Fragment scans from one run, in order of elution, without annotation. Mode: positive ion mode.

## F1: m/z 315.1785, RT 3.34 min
msms = [(101.060, 135), (105.070, 203), (111.044, 219), (123.081, 320), (129.055, 137), (135.081, 144), (137.096, 157), (145.101, 156), (151.075, 234), (151.112, 224), (153.091, 141), (163.073, 9999), (169.086, 229), (169.122, 136), (173.096, 180), (177.089, 1553), (191.106, 160), (195.102, 323), (199.112, 256), (207.099, 1037), (209.115, 1033), (215.143, 197), (239.125, 3618), (243.138, 673), (261.148, 523), (279.158, 517), (285.167, 195), (297.167, 223)]

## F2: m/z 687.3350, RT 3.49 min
msms = [(79.019, 415), (142.086, 925), (157.097, 404), (161.147, 303), (167.081, 1182), (175.167, 304), (185.093, 562), (197.128, 381), (203.086, 330), (224.102, 528), (225.123, 1976), (242.114, 734), (243.134, 2824), (250.118, 502), (261.122, 468), (268.129, 5361), (316.068, 767), (316.102, 684), (326.172, 1813), (344.184, 564), (353.191, 528), (373.188, 384), (391.199, 2422), (409.208, 9999), (427.219, 4077), (546.257, 345), (572.521, 326), (687.332, 1174)]

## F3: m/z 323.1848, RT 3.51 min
msms = [(79.055, 1571), (81.071, 4738), (91.055, 882), (93.070, 1136), (95.049, 693), (95.086, 725), (107.050, 2519), (109.065, 9960), (111.044, 690), (117.070, 1063), (119.086, 829), (121.065, 885), (123.080, 1030), (135.080, 5585), (145.065, 1294), (147.080, 841), (151.075, 952), (153.091, 648), (161.096, 1610), (163.075, 4165), (163.112, 630), (165.090, 928), (181.086, 3640), (265.144, 1020), (269.153, 881), (287.164, 2729), (305.174, 3335), (323.183, 9999)]

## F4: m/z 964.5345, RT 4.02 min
msms = [(142.086, 211), (150.091, 4528), (167.082, 258), (181.133, 579), (196.097, 149), (209.129, 462), (224.103, 106), (225.123, 153), (242.114, 232), (243.134, 986), (250.119, 106), (268.129, 1826), (295.166, 201), (365.182, 168), (386.207, 9999), (391.198, 690), (409.208, 3979), (427.218, 2431), (503.286, 1830), (540.264, 124), (812.418, 472), (830.430, 931), (929.484, 122)]

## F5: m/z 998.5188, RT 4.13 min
msms = [(120.081, 203), (142.086, 359), (150.091, 5683), (157.097, 136), (167.082, 400), (196.096, 250), (197.128, 132), (215.118, 1240), (224.103, 159), (225.123, 309), (242.113, 309), (243.112, 859), (243.134, 1276), (250.119, 217), (268.129, 2685), (295.166, 247), (308.128, 324), (326.172, 119), (365.181, 174), (391.197, 1028), (409.208, 4843), (420.192, 9999), (427.219, 2401), (503.226, 151), (537.271, 1752), (846.401, 825), (864.414, 756), (963.486, 197)]

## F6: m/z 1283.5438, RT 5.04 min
msms = [(78.975, 608), (140.107, 6913), (168.102, 9999), (187.201, 411), (223.144, 1885), (243.080, 756), (251.139, 2329), (315.881, 662), (315.911, 691), (334.176, 6401), (408.249, 973), (436.245, 2842), (437.248, 490), (519.281, 832), (547.680, 404), (596.656, 439), (632.358, 662), (726.505, 418), (860.885, 561), (1093.805, 466), (1248.499, 676)]

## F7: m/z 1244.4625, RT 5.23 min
msms = [(86.097, 435), (91.950, 638), (120.081, 1334), (167.082, 350), (187.123, 853), (188.128, 6025), (215.118, 2087), (216.123, 3435), (228.002, 514), (229.999, 2147), (243.113, 2927), (299.161, 533), (311.177, 420), (317.173, 287), (328.201, 314), (356.194, 421), (375.075, 388), (382.197, 9999), (382.248, 301), (383.202, 839), (384.205, 309), (388.040, 480), (400.209, 2280), (498.101, 327), (500.100, 2885), (513.292, 3628), (514.294, 263), (1129.466, 2336)]

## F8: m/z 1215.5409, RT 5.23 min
msms = [(78.970, 491), (78.974, 539), (120.081, 1056), (167.081, 461), (184.053, 2468), (187.124, 446), (188.128, 4953), (215.118, 1720), (216.123, 2125), (243.112, 2353), (315.875, 1056), (315.907, 1052), (329.126, 589), (342.091, 635), (366.758, 496), (382.197, 9999), (400.204, 2313), (454.153, 5053), (467.287, 665), (513.292, 4497), (767.356, 466), (1083.515, 3318)]

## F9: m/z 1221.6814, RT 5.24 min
msms = [(78.969, 177), (140.107, 3095), (144.004, 112), (150.092, 177), (168.102, 5620), (223.144, 956), (241.154, 371), (251.139, 2514), (308.160, 1152), (315.871, 272), (315.904, 247), (324.191, 214), (334.176, 6015), (352.187, 2680), (356.068, 122), (408.250, 469), (420.188, 177), (436.244, 3259), (493.266, 164), (519.282, 1560), (537.294, 570), (606.347, 411), (632.266, 250), (632.365, 3794), (650.376, 9999), (891.469, 127), (1087.562, 514), (1167.672, 156)]

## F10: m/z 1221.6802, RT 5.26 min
msms = [(115.089, 140), (140.107, 3139), (150.092, 447), (168.102, 5883), (186.112, 215), (223.144, 1238), (241.156, 284), (251.139, 3037), (277.996, 153), (308.160, 1152), (314.945, 154), (324.193, 200), (334.176, 5668), (352.187, 2644), (367.013, 146), (408.250, 602), (419.266, 177), (420.193, 240), (436.245, 3003), (481.697, 150), (493.267, 224), (519.279, 1699), (537.293, 823), (606.343, 247), (632.366, 3508), (650.376, 9999), (692.532, 173), (1087.557, 379)]

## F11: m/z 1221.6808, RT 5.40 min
msms = [(140.107, 4748), (150.091, 372), (168.102, 9999), (223.144, 1870), (241.155, 564), (243.112, 412), (251.139, 5048), (306.182, 342), (308.128, 682), (308.161, 1324), (315.883, 375), (324.192, 458), (334.136, 391), (334.176, 7548), (352.187, 4541), (408.250, 707), (420.190, 587), (436.244, 3982), (447.258, 309), (465.272, 410), (493.264, 392), (519.283, 1692), (537.292, 759), (632.365, 3452), (650.378, 3488), (892.473, 327), (1069.561, 1634), (1186.629, 547)]

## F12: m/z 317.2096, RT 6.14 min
msms = [(79.055, 889), (81.070, 903), (87.045, 3496), (91.055, 1675), (93.070, 975), (95.086, 876), (97.065, 2445), (105.070, 1316), (107.086, 729), (113.060, 644), (115.039, 2112), (117.070, 1297), (119.086, 1179), (121.101, 881), (125.060, 1349), (129.070, 756), (131.086, 1322), (133.101, 794), (143.086, 637), (145.101, 1125), (149.096, 662), (151.075, 697), (159.117, 650), (161.132, 601), (177.091, 886), (187.148, 3086), (299.200, 1588), (317.209, 9999)]

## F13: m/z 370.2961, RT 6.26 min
msms = [(81.070, 666), (93.070, 244), (95.086, 370), (107.086, 244), (111.044, 392), (121.101, 380), (133.101, 213), (135.117, 336), (137.060, 2038), (138.063, 1277), (147.117, 261), (149.132, 256), (195.138, 362), (203.179, 207), (204.182, 454), (231.174, 277), (232.177, 823), (249.185, 349), (250.188, 957), (275.201, 315), (277.180, 2369), (278.183, 9999), (285.221, 208), (295.190, 1050), (296.194, 4030), (303.231, 245), (317.247, 213), (335.258, 471)]

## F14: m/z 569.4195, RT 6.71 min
msms = [(79.055, 4101), (81.071, 5473), (91.055, 4709), (93.070, 5551), (95.086, 4157), (105.070, 4157), (107.086, 3564), (117.070, 4233), (119.086, 3715), (121.101, 4099), (129.070, 3388), (131.086, 5097), (133.101, 4289), (135.117, 3501), (143.086, 3098), (145.101, 5185), (149.096, 3562), (157.101, 3374), (159.117, 3091), (171.117, 3579), (173.133, 3042), (283.206, 3374), (299.201, 6962), (301.216, 9999), (317.212, 3269), (319.226, 4397), (551.410, 3335), (569.413, 7197)]

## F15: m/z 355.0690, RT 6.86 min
msms = [(91.058, 2883), (91.950, 337), (93.070, 207), (107.071, 429), (114.074, 271), (213.803, 229), (268.977, 1172), (285.010, 4482), (303.019, 240), (355.070, 9999)]

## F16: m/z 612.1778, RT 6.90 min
msms = [(91.058, 1103), (149.045, 549), (167.055, 605), (221.085, 836), (222.086, 259), (223.081, 368), (239.095, 1684), (240.095, 628), (241.092, 787), (268.978, 296), (270.976, 250), (285.009, 1307), (286.010, 665), (287.007, 1214), (299.062, 1302), (300.062, 659), (301.059, 1227), (346.973, 284), (355.070, 4453), (356.070, 2467), (357.068, 7333), (375.078, 264), (402.984, 240), (416.038, 163), (417.036, 489), (420.993, 564), (491.055, 229), (612.183, 9999)]

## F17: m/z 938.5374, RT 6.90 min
msms = [(78.951, 236), (78.955, 207), (125.919, 159), (159.117, 179), (315.844, 252), (315.878, 224), (328.167, 216), (523.201, 283), (525.214, 1493), (541.209, 746), (555.188, 2080), (573.235, 822), (591.243, 232), (601.230, 9999), (601.314, 187), (628.218, 697), (660.243, 2136), (879.522, 509), (938.540, 4450)]

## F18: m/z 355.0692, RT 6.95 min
msms = [(91.058, 2257), (91.948, 911), (91.954, 653), (107.071, 423), (268.980, 1114), (285.010, 4152), (303.020, 790), (355.070, 9999)]

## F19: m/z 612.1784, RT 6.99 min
msms = [(91.058, 1079), (149.045, 604), (167.055, 595), (221.084, 790), (222.085, 192), (223.082, 363), (239.095, 1648), (240.096, 546), (241.092, 895), (268.977, 271), (270.976, 285), (285.009, 1362), (286.009, 583), (287.007, 1177), (299.061, 1290), (300.062, 579), (301.060, 1117), (346.976, 233), (355.070, 3989), (356.070, 2264), (357.068, 6640), (373.093, 177), (375.077, 272), (402.983, 241), (417.036, 487), (420.993, 471), (491.055, 203), (612.183, 9999)]

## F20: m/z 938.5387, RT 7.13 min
msms = [(513.175, 180), (525.214, 1017), (555.188, 1484), (586.206, 157), (601.230, 9999), (628.218, 616), (660.243, 1460), (879.527, 465), (938.540, 3972)]

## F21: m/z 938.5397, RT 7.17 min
msms = [(513.178, 171), (525.214, 1255), (527.191, 129), (555.188, 2181), (568.198, 112), (586.209, 144), (601.230, 9999), (628.218, 788), (660.242, 1005), (879.529, 524), (938.540, 3955)]

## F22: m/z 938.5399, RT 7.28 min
msms = [(91.951, 122), (525.214, 1334), (527.193, 160), (555.188, 2479), (568.197, 115), (586.204, 208), (601.230, 9999), (628.217, 845), (660.241, 948), (879.526, 643), (938.540, 3798)]

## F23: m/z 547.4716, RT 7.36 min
msms = [(81.070, 1207), (91.948, 645), (95.086, 1954), (97.102, 650), (120.996, 583), (123.117, 668), (147.118, 537), (149.911, 542), (313.275, 843), (315.764, 746), (315.794, 1073), (315.826, 1019), (387.395, 547), (547.477, 9999)]

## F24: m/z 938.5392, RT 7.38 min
msms = [(91.953, 627), (98.093, 254), (114.099, 296), (163.904, 324), (239.237, 361), (252.072, 332), (313.278, 373), (339.288, 341), (358.304, 516), (401.291, 821), (525.214, 1249), (531.328, 334), (555.189, 2375), (601.230, 9999), (628.214, 1078), (660.242, 830), (879.531, 388), (920.351, 355), (938.536, 4262)]

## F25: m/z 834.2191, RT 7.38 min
msms = [(91.058, 5966), (149.045, 4172), (167.055, 6059), (221.084, 3239), (223.064, 2071), (225.043, 3193), (239.095, 6987), (281.050, 1053), (285.010, 3713), (297.083, 984), (299.062, 6772), (355.070, 9999), (359.029, 4614), (371.101, 5000), (373.080, 848), (418.995, 2610), (429.090, 2096), (445.121, 2136), (460.951, 1202), (534.970, 4126), (552.982, 854), (608.989, 954), (623.044, 1341), (697.059, 757), (711.112, 2888), (727.143, 1844), (817.193, 2602), (834.227, 2778)]

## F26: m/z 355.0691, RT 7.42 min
msms = [(91.058, 2534), (91.949, 578), (213.117, 465), (268.978, 1204), (285.010, 3112), (315.817, 779), (355.070, 9999)]

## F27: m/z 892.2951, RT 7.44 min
msms = [(91.948, 364), (91.953, 555), (233.102, 283), (355.069, 1432), (371.103, 1055), (381.875, 281), (445.123, 375), (892.298, 9999)]

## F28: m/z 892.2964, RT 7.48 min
msms = [(91.950, 964), (304.096, 510), (355.070, 1745), (371.101, 1476), (445.118, 546), (577.130, 501), (719.675, 536), (851.586, 529), (892.298, 9999)]

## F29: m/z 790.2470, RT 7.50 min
msms = [(91.058, 2270), (91.951, 425), (149.045, 903), (167.055, 1323), (223.064, 1086), (225.043, 699), (237.079, 7157), (239.094, 919), (268.978, 860), (281.051, 1010), (285.010, 3049), (297.082, 905), (299.062, 8022), (311.099, 365), (341.017, 734), (344.975, 391), (355.025, 326), (355.070, 9999), (359.028, 5927), (371.102, 6567), (373.082, 773), (415.036, 764), (429.088, 4123), (445.120, 3154), (503.108, 2605), (519.139, 719), (741.198, 931), (790.245, 1108)]

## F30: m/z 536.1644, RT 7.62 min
msms = [(91.058, 601), (123.051, 215), (149.045, 1307), (167.056, 1913), (184.888, 201), (221.085, 348), (223.064, 357), (225.043, 310), (239.095, 599), (247.972, 210), (281.051, 1233), (283.033, 258), (299.062, 9999), (299.088, 186), (315.926, 217), (344.976, 994), (359.029, 876), (415.036, 1662), (503.107, 1145), (510.808, 224), (519.136, 1230), (536.165, 4233)]

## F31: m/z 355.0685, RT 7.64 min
msms = [(91.058, 3342), (91.948, 739), (91.953, 1040), (134.981, 456), (268.977, 544), (285.010, 4138), (355.070, 9999)]

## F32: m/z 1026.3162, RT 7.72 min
msms = [(78.962, 560), (114.029, 610), (262.962, 581), (355.070, 2008), (359.029, 814), (371.100, 1128), (429.085, 814), (711.802, 597), (1026.320, 9999)]

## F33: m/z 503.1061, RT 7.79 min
msms = [(84.002, 379), (91.058, 704), (91.953, 549), (112.152, 394), (149.045, 2153), (167.056, 2578), (174.088, 441), (239.095, 1316), (281.050, 1019), (299.062, 9999), (344.977, 1727), (359.029, 1030), (412.031, 457), (415.037, 1545), (503.108, 5205)]

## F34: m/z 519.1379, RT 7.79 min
msms = [(78.962, 330), (91.058, 876), (91.951, 337), (149.045, 1557), (167.044, 290), (167.055, 1864), (169.200, 267), (181.105, 339), (223.064, 490), (239.095, 785), (281.050, 1709), (299.062, 9999), (315.797, 360), (315.828, 603), (315.859, 589), (315.937, 280), (344.975, 1108), (359.027, 1214), (415.038, 1372), (503.109, 1820), (519.141, 774)]

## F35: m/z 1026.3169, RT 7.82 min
msms = [(78.959, 708), (78.963, 790), (113.072, 525), (180.119, 526), (198.940, 521), (285.008, 747), (315.831, 1210), (315.864, 1177), (315.899, 543), (355.070, 1675), (359.026, 676), (371.101, 1076), (429.089, 871), (445.120, 939), (508.790, 583), (529.368, 529), (542.010, 500), (588.985, 544), (596.727, 561), (1026.320, 9999)]

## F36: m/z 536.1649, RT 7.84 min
msms = [(91.058, 437), (149.045, 1291), (167.055, 1623), (221.084, 361), (223.064, 469), (225.044, 220), (239.095, 801), (281.050, 1211), (283.030, 292), (297.082, 151), (299.062, 9999), (344.976, 1257), (359.029, 893), (415.036, 1650), (503.108, 1593), (519.139, 1799), (536.165, 4751)]

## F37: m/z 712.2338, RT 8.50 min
msms = [(78.958, 1012), (78.962, 823), (91.949, 551), (315.825, 1450), (315.861, 1095), (712.235, 9999)]

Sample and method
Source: Rivularia
Instrument: Q Exactive
Study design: Native metabolomics screen of a marine Rivularia cyanobacteria extract and its fractions for chymotrypsin-binding protease inhibitors. Purified compounds and SPE fractions were analysed by LC-MS/MS.
Method: metabolomics LC-MS/MS, positive mode, Q Exactive
Project: Native Metabolomics Protease Inhibitor Screening of Cyanobacteria Extracts
Keywords: Functional Metabolomics, Native Metabolomics, LC-MS/MS, Protease Inhibitor
Repository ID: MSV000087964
